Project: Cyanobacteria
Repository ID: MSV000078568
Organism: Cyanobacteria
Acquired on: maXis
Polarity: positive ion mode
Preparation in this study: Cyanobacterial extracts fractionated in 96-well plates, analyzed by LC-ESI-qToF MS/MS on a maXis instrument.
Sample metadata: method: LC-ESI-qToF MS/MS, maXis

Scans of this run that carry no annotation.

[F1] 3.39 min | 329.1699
[329.173,100.00] | [275.201,21.42] | [327.157,19.59] | [253.141,17.55] | [193.970,13.46]
[237.156,12.04] | [126.099,11.63] | [258.204,11.63] | [281.351,11.63] | [210.120,11.43]
[287.846,11.22] | [118.108,11.02] | [279.072,11.02] | [264.124,10.82]

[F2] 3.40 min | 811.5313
[811.535,100.00] | [473.194,13.17] | [143.996,12.96] | [294.139,12.35] | [138.053,11.93]
[259.151,11.52] | [371.148,11.52] | [768.331,11.11] | [186.050,10.91] | [590.797,10.91]
[796.273,10.91] | [114.056,10.49] | [209.037,10.49] | [547.097,10.49]

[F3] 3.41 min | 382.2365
[382.240,100.00] | [379.247,14.28] | [318.238,13.87] | [380.249,10.71] | [260.197,3.10]
[148.072,2.40] | [307.189,2.31] | [319.244,1.94] | [288.233,1.64] | [177.116,1.13]
[367.209,1.07] | [151.113,1.02] | [159.105,1.00] | [219.097,1.00]

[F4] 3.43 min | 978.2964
[617.056,100.00] | [581.079,93.95] | [619.052,73.68] | [583.077,37.62] | [382.237,32.45]
[618.057,28.76] | [620.055,24.43] | [582.081,24.04] | [621.052,18.85] | [584.079,14.54]
[383.241,13.75] | [585.076,6.60] | [622.058,5.58] | [136.073,4.79]

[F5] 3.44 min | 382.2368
[382.241,100.00] | [318.241,12.38] | [319.244,3.08] | [380.248,2.58] | [379.246,2.41]
[260.200,2.24] | [304.227,1.00] | [148.073,0.99] | [288.230,0.84] | [305.170,0.77]
[149.080,0.65] | [289.231,0.59] | [307.189,0.52]

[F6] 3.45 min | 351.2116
[351.214,100.00] | [349.196,62.94] | [349.236,16.88] | [143.145,12.66] | [327.005,11.56]
[303.106,10.46] | [105.069,10.27] | [59.070,10.09] | [308.101,9.72] | [187.150,9.36]
[159.117,9.17] | [195.136,9.17] | [271.129,9.17] | [111.078,8.99]

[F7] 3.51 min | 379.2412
[318.240,100.00] | [379.245,28.44] | [260.199,24.28] | [377.230,22.61] | [288.229,17.37]
[148.072,11.87] | [276.197,8.72] | [304.222,7.58] | [367.211,7.45] | [281.187,5.50]
[323.211,5.43] | [176.103,4.90] | [135.061,4.76] | [90.984,4.43]

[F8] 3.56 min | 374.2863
[374.289,100.00] | [286.236,28.00] | [268.225,20.26] | [295.187,17.30] | [249.244,12.52]
[250.222,12.35] | [257.125,11.86] | [226.220,11.36] | [371.175,10.87] | [215.046,10.71]
[279.205,10.71] | [278.156,10.54] | [149.092,10.38] | [155.144,9.89]

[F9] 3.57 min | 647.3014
[333.203,100.00] | [334.206,51.12] | [335.215,39.75] | [336.225,15.98] | [647.306,13.22]
[337.224,8.71] | [200.036,7.79] | [380.250,6.76] | [644.266,6.66] | [248.093,6.35]
[560.263,5.84] | [527.231,5.74] | [488.694,5.64] | [505.686,5.53]

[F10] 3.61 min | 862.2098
[862.217,100.00] | [439.154,86.33] | [310.163,38.84] | [826.242,21.73] | [440.150,21.33]
[784.249,20.92] | [549.256,20.32] | [382.239,16.30] | [782.256,14.69] | [627.205,13.07]
[628.209,13.07] | [541.069,12.67] | [543.285,11.87] | [491.237,11.67]

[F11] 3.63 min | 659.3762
[659.382,100.00] | [269.106,31.18] | [349.172,27.12] | [255.089,22.69] | [331.159,20.51]
[251.096,19.97] | [267.089,17.09] | [333.201,15.11] | [367.180,14.95] | [285.102,12.98]
[252.100,8.81] | [249.081,7.79] | [237.080,7.26] | [568.300,6.25]

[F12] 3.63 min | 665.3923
[355.186,100.00] | [356.190,40.01] | [357.198,21.25] | [333.202,16.26] | [334.203,13.53]
[567.303,11.19] | [569.297,11.11] | [306.165,9.66] | [257.115,7.81] | [241.065,7.32]
[275.119,7.01] | [358.207,6.52] | [269.106,6.44] | [259.086,6.12]

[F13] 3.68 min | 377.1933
[377.194,100.00] | [375.213,31.62] | [375.261,19.90] | [189.130,8.31] | [344.126,7.81]
[369.155,7.81] | [349.658,7.31] | [374.287,7.31] | [227.139,7.18] | [208.115,7.06]
[308.127,6.93] | [297.154,6.80] | [142.052,6.68] | [259.101,6.68]

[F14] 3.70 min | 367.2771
[367.281,100.00] | [269.106,22.52] | [251.094,18.86] | [274.150,18.86] | [287.106,15.01]
[293.209,13.55] | [333.214,13.18] | [176.990,12.45] | [199.073,10.99] | [365.225,10.80]
[346.218,10.44] | [139.063,10.25] | [365.136,10.25] | [219.060,10.07]

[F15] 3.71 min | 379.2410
[379.243,100.00] | [377.192,65.33] | [359.216,51.71] | [377.227,44.04] | [318.243,32.40]
[260.198,25.29] | [283.114,19.89] | [324.185,19.60] | [134.999,18.47] | [185.115,17.90]
[93.065,17.61] | [276.191,17.04] | [107.086,15.34] | [319.229,15.05]

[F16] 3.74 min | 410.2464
[333.203,100.00] | [410.249,28.81] | [335.218,24.69] | [334.206,12.65] | [269.132,12.35]
[364.130,10.67] | [185.100,9.75] | [376.254,9.45] | [370.196,9.30] | [407.290,9.15]
[259.223,8.69] | [332.168,8.69] | [403.728,8.23] | [116.074,8.08]

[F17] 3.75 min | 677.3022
[367.283,100.00] | [677.309,77.15] | [437.191,43.12] | [333.204,40.48] | [368.280,38.26]
[335.219,30.57] | [607.223,21.46] | [368.248,15.38] | [523.357,15.19] | [580.139,13.16]
[563.238,12.95] | [326.211,12.15] | [547.349,11.94] | [227.061,11.54]

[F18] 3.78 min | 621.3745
[621.383,100.00] | [377.195,26.29] | [335.226,22.20] | [336.213,13.85] | [504.926,12.79]
[561.188,11.90] | [379.196,9.95] | [169.101,9.77] | [249.217,9.59] | [527.091,9.59]
[334.211,9.41] | [357.201,9.41] | [483.251,9.06] | [533.354,9.06]

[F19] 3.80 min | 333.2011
[333.204,100.00] | [331.189,1.73] | [235.135,1.16] | [315.193,0.92] | [257.979,0.85]
[221.110,0.80] | [317.209,0.79] | [192.022,0.75] | [267.853,0.69] | [275.200,0.65]
[307.229,0.63] | [118.961,0.62] | [179.964,0.61] | [145.108,0.60]

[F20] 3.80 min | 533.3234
[533.329,100.00] | [348.078,12.36] | [170.054,10.49] | [105.077,10.30] | [196.033,10.30]
[111.044,9.92] | [262.175,9.92] | [420.253,9.92] | [275.211,9.74] | [285.256,9.74]
[186.159,9.55] | [531.215,9.55] | [178.087,9.36] | [488.285,9.36]

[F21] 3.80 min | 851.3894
[437.191,100.00] | [438.195,28.30] | [851.385,9.30] | [352.189,7.37] | [439.200,7.23]
[200.039,6.72] | [624.337,6.72] | [848.267,6.59] | [269.144,6.46] | [534.241,6.46]
[732.297,6.33] | [739.254,6.20] | [201.043,6.07] | [338.244,6.07]

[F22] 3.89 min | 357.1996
[357.202,100.00] | [332.222,9.29] | [150.089,6.87] | [355.189,5.01] | [243.097,4.85]
[278.210,4.61] | [221.091,4.36] | [327.953,4.36] | [173.099,4.28] | [294.242,4.28]
[311.183,4.12] | [239.036,4.04] | [295.164,4.04] | [158.085,3.96]

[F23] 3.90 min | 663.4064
[663.409,100.00] | [369.194,68.31] | [351.184,59.57] | [255.090,43.70] | [269.108,41.87]
[267.089,36.38] | [661.405,33.74] | [357.197,27.03] | [251.096,26.22] | [285.101,26.03]
[333.175,24.60] | [273.101,24.39] | [335.213,20.53] | [350.223,20.12]

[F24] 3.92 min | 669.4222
[357.202,100.00] | [358.203,21.01] | [361.232,13.11] | [255.091,11.67] | [335.221,11.67]
[333.204,11.31] | [665.460,11.31] | [344.163,10.41] | [534.096,10.24] | [533.360,9.88]
[337.221,9.69] | [114.056,9.52] | [262.927,9.52] | [639.298,9.52]

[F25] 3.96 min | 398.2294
[398.232,100.00] | [369.195,7.12] | [328.920,6.99] | [185.156,6.86] | [389.707,6.86]
[271.126,6.48] | [199.143,6.35] | [280.091,6.35] | [362.306,6.35] | [349.149,6.23]
[147.114,6.10] | [222.178,6.10] | [342.035,6.10] | [396.232,6.10]

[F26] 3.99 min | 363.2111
[363.214,100.00] | [361.233,17.10] | [150.092,13.84] | [360.223,11.72] | [331.995,10.10]
[323.164,9.77] | [266.212,8.96] | [148.072,8.47] | [290.151,8.47] | [351.141,8.47]
[133.089,8.31] | [287.075,8.31] | [282.909,8.14] | [105.069,7.98]

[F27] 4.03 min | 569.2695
[569.274,100.00] | [541.274,21.31] | [567.262,19.58] | [510.258,12.48] | [539.272,12.30]
[509.255,11.96] | [439.244,11.09] | [508.241,10.40] | [481.255,10.05] | [411.236,9.70]
[197.188,9.36] | [405.214,9.36] | [409.229,9.19] | [275.099,9.01]

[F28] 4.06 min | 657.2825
[583.259,100.00] | [343.195,84.63] | [335.221,81.30] | [356.993,74.72] | [524.173,71.46]
[468.254,68.13] | [556.223,67.03] | [468.698,64.84] | [550.205,62.64] | [335.262,61.54]
[639.282,61.54] | [510.128,60.45] | [593.232,60.45] | [282.923,57.15]

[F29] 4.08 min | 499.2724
[499.276,100.00] | [386.194,81.69] | [387.195,20.94] | [195.099,13.78] | [368.181,10.06]
[164.104,8.42] | [196.101,5.40] | [369.185,4.95] | [186.091,4.50] | [388.200,4.05]
[472.276,3.23] | [269.103,2.94] | [395.104,2.62]

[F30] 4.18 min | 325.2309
[296.218,100.00] | [323.217,84.64] | [239.042,65.97] | [261.130,65.97] | [244.089,64.85]
[137.059,61.55] | [305.215,59.36] | [254.078,58.24] | [265.155,54.93] | [273.211,54.93]
[97.065,53.87] | [285.275,53.87] | [302.149,53.87] | [278.218,52.75]

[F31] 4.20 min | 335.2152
[335.220,100.00] | [333.206,30.71] | [315.193,7.28] | [187.113,6.93] | [319.220,6.93]
[198.041,6.70] | [106.075,6.58] | [197.980,6.35] | [243.188,6.23] | [325.120,6.12]
[181.117,6.01] | [294.113,6.01] | [293.175,5.89] | [260.134,5.77]

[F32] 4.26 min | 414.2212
[414.227,100.00] | [347.219,26.20] | [186.090,14.64] | [133.066,13.10] | [223.129,12.84]
[376.192,11.43] | [329.205,8.86] | [343.214,7.70] | [241.147,6.68] | [347.081,6.68]
[321.160,6.42] | [232.084,6.29] | [187.095,6.16] | [239.106,6.16]

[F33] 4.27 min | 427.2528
[427.256,100.00] | [341.206,26.61] | [359.214,25.95] | [323.190,20.36] | [387.197,17.44]
[378.670,14.77] | [324.193,12.30] | [285.095,12.08] | [304.272,12.08] | [181.050,11.41]
[222.101,11.19] | [386.200,11.19] | [227.954,10.96] | [412.160,10.96]

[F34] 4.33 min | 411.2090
[186.088,100.00] | [223.130,79.93] | [164.106,30.32] | [409.291,18.48] | [232.095,14.38]
[224.133,12.79] | [394.214,10.11] | [160.091,8.37] | [241.154,8.37] | [187.089,8.22]
[406.135,8.22] | [232.134,8.06] | [372.182,8.06] | [209.087,7.90]

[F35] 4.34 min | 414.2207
[414.225,100.00] | [223.130,29.22] | [186.090,19.27] | [164.107,5.35] | [224.133,4.01]
[187.093,3.44] | [232.094,2.42] | [179.143,1.34] | [357.106,1.00] | [132.081,0.96]
[241.137,0.91] | [214.111,0.88] | [380.100,0.88]

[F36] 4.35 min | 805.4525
[414.224,100.00] | [186.089,43.07] | [223.128,39.72] | [415.223,30.93] | [407.488,13.07]
[427.261,9.89] | [217.141,9.41] | [224.130,8.45] | [393.243,7.98] | [256.055,7.81]
[405.265,7.81] | [764.418,7.65] | [595.364,7.50] | [430.196,7.34]

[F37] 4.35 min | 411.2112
[223.130,100.00] | [186.089,68.12] | [164.106,32.37] | [411.212,15.58] | [266.079,12.67]
[224.132,11.30] | [409.242,10.38] | [179.143,9.62] | [409.294,8.86] | [47.920,8.55]
[124.081,8.40] | [132.922,8.40] | [161.188,8.09] | [321.071,8.09]

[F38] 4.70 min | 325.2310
[323.219,100.00] | [323.282,78.90] | [273.020,74.63] | [307.221,73.26] | [163.187,71.84]
[311.113,71.84] | [235.059,70.42] | [261.062,70.42] | [288.235,69.00] | [289.097,69.00]
[277.215,66.21] | [308.291,66.21] | [130.128,64.79] | [143.980,64.79]

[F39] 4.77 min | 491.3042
[360.218,100.00] | [164.107,88.96] | [332.220,46.44] | [332.252,23.11] | [361.223,17.93]
[132.100,17.49] | [314.284,16.85] | [431.712,14.90] | [314.208,13.17] | [295.158,12.52]
[150.091,12.31] | [335.663,12.10] | [338.066,11.66] | [113.098,11.23]

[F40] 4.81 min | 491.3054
[164.107,100.00] | [360.216,80.27] | [332.222,64.70] | [150.092,49.10] | [361.219,34.23]
[132.101,30.47] | [333.223,26.17] | [362.233,25.10] | [176.070,21.14] | [374.242,14.33]
[368.105,10.75] | [473.296,10.75] | [131.086,10.57] | [474.298,10.57]

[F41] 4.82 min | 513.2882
[513.293,100.00] | [400.209,45.48] | [164.108,15.92] | [401.205,13.12] | [382.199,11.40]
[402.221,10.86] | [209.114,9.89] | [186.090,9.36] | [467.283,9.03] | [414.223,7.20]
[425.201,6.77] | [374.955,6.13] | [189.122,5.91] | [319.021,5.81]

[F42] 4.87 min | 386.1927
[386.197,100.00] | [164.107,16.22] | [307.139,12.30] | [348.186,11.58] | [230.037,11.41]
[121.063,10.34] | [270.089,10.34] | [307.225,10.34] | [308.165,10.16] | [356.177,10.16]
[239.119,9.45] | [339.241,9.45] | [384.336,9.09] | [176.091,8.91]

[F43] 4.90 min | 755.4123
[755.420,100.00] | [624.362,39.21] | [368.224,18.92] | [625.365,16.37] | [564.341,14.83]
[164.107,12.45] | [565.343,10.57] | [483.291,8.53] | [369.220,8.18] | [695.407,8.18]
[626.370,6.73] | [346.239,6.05] | [521.346,5.97] | [385.244,5.20]

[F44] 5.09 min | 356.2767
[324.254,100.00] | [207.171,38.26] | [278.251,26.61] | [325.258,26.27] | [354.244,14.09]
[356.272,10.96] | [123.122,10.09] | [256.101,9.39] | [285.235,8.17] | [323.259,8.17]
[189.168,8.00] | [119.085,7.82] | [125.987,7.65] | [316.186,7.65]

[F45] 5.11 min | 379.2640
[379.266,100.00] | [279.194,52.30] | [345.273,33.61] | [361.217,26.15] | [339.723,25.33]
[202.095,23.25] | [136.059,20.76] | [335.205,20.34] | [346.241,20.34] | [161.134,19.51]
[282.252,19.51] | [344.283,19.51] | [345.313,18.68] | [199.150,18.27]

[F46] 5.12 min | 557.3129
[313.272,100.00] | [239.236,25.81] | [331.284,20.40] | [557.320,19.80] | [332.288,18.80]
[314.275,14.20] | [482.829,12.20] | [307.238,10.40] | [181.011,9.80] | [442.257,9.40]
[386.275,9.20] | [186.093,9.00] | [203.941,9.00] | [312.070,9.00]

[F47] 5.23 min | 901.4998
[901.502,100.00] | [107.968,5.67] | [487.279,4.75] | [888.935,4.75] | [418.213,4.66]
[724.204,4.66] | [636.351,4.57] | [287.163,4.48] | [489.240,4.48] | [770.329,4.39]
[526.342,4.30] | [630.257,4.30] | [827.632,4.30] | [466.158,4.21]

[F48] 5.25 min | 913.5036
[913.505,100.00] | [431.112,2.39] | [560.254,2.39] | [773.817,2.39] | [601.353,2.35]
[745.384,2.30] | [739.074,2.26] | [313.282,2.21] | [754.445,2.21] | [690.328,2.17]
[656.350,2.08] | [432.236,2.03] | [829.848,2.03] | [495.257,1.99]

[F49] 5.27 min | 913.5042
[913.504,100.00] | [575.279,3.66] | [816.442,2.32] | [513.290,1.77] | [801.397,1.77]
[576.283,1.72] | [739.302,1.72] | [397.968,1.61] | [266.150,1.56] | [878.837,1.56]
[816.404,1.50] | [164.066,1.45] | [889.261,1.45] | [305.113,1.42]

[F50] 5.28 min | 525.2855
[525.286,100.00] | [507.275,25.34] | [435.252,22.56] | [436.260,12.14] | [495.271,11.82]
[407.219,11.60] | [437.226,11.17] | [423.231,8.70] | [419.222,7.95] | [421.239,7.84]
[508.277,7.62] | [452.251,6.98] | [381.175,6.77] | [496.271,6.55]

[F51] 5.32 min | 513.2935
[513.293,100.00] | [164.108,16.27] | [396.212,7.23] | [223.136,6.76] | [414.226,6.34]
[186.088,4.18] | [72.944,2.85] | [132.080,2.19] | [289.995,2.19] | [311.124,2.19]
[210.107,2.15] | [165.110,2.07] | [269.102,2.07] | [349.945,2.07]

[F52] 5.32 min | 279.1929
[279.194,100.00] | [277.183,12.08] | [149.026,10.83] | [149.133,10.83] | [197.027,9.77]
[195.137,9.59] | [216.053,9.41] | [267.913,9.41] | [209.951,9.23] | [91.055,9.06]
[153.093,8.88] | [223.197,8.88] | [187.144,8.53] | [223.165,8.35]

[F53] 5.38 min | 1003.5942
[513.292,100.00] | [514.294,36.65] | [301.172,33.98] | [357.151,18.32] | [212.839,12.14]
[494.404,11.26] | [963.083,11.26] | [454.873,10.82] | [397.222,10.38] | [346.231,9.94]
[804.273,9.94] | [516.295,9.71] | [900.417,9.71] | [316.245,9.49]

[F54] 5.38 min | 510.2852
[396.211,100.00] | [164.107,64.50] | [397.216,51.46] | [414.223,40.14] | [223.130,36.72]
[186.089,36.35] | [510.282,19.56] | [415.225,19.04] | [346.237,18.70] | [205.119,13.55]
[224.135,13.55] | [374.228,11.32] | [232.099,10.63] | [136.975,10.29]

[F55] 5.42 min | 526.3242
[526.326,100.00] | [443.151,11.17] | [494.046,11.17] | [444.322,10.64] | [232.129,10.12]
[159.004,9.95] | [364.856,9.95] | [412.208,9.77] | [437.190,9.77] | [349.659,9.60]
[126.094,9.42] | [231.093,8.73] | [332.137,8.73] | [454.093,8.73]

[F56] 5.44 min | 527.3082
[527.309,100.00] | [414.225,34.13] | [525.292,22.36] | [415.228,13.67] | [223.131,12.90]
[164.106,8.04] | [396.212,7.93] | [221.117,6.87] | [186.089,6.74] | [412.212,4.56]
[165.107,4.32] | [507.291,4.32] | [191.049,3.85] | [417.405,3.67]

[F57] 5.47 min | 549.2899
[549.289,100.00] | [367.161,24.34] | [176.066,18.02] | [396.211,10.92] | [258.147,8.81]
[201.124,5.77] | [226.082,5.54] | [246.093,5.30] | [269.099,5.07] | [521.303,4.99]
[408.209,4.91] | [444.346,4.29] | [314.132,4.14] | [508.739,4.14]

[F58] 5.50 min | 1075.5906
[1075.590,100.00] | [549.289,66.02] | [550.296,29.05] | [374.228,17.74] | [894.475,17.74]
[505.335,14.53] | [893.455,13.17] | [527.304,12.81] | [1073.584,12.44] | [1070.592,12.07]
[887.447,11.08] | [1069.559,10.35] | [565.264,8.01] | [895.476,8.01]

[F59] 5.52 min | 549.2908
[549.290,100.00] | [367.158,19.15] | [176.067,11.62] | [396.213,6.31] | [245.086,6.25]
[164.107,5.78] | [368.161,5.67] | [201.122,4.97] | [339.163,4.38] | [246.095,4.26]
[258.149,4.15] | [202.118,3.97] | [397.213,3.45] | [460.227,3.45]

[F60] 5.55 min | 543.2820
[543.284,100.00] | [430.198,25.32] | [431.197,14.71] | [412.189,12.66] | [413.195,7.92]
[432.204,7.07] | [318.165,5.40] | [447.233,5.12] | [334.184,4.93] | [164.112,4.84]
[417.265,4.66] | [456.529,4.66] | [541.368,4.66] | [128.068,4.47]
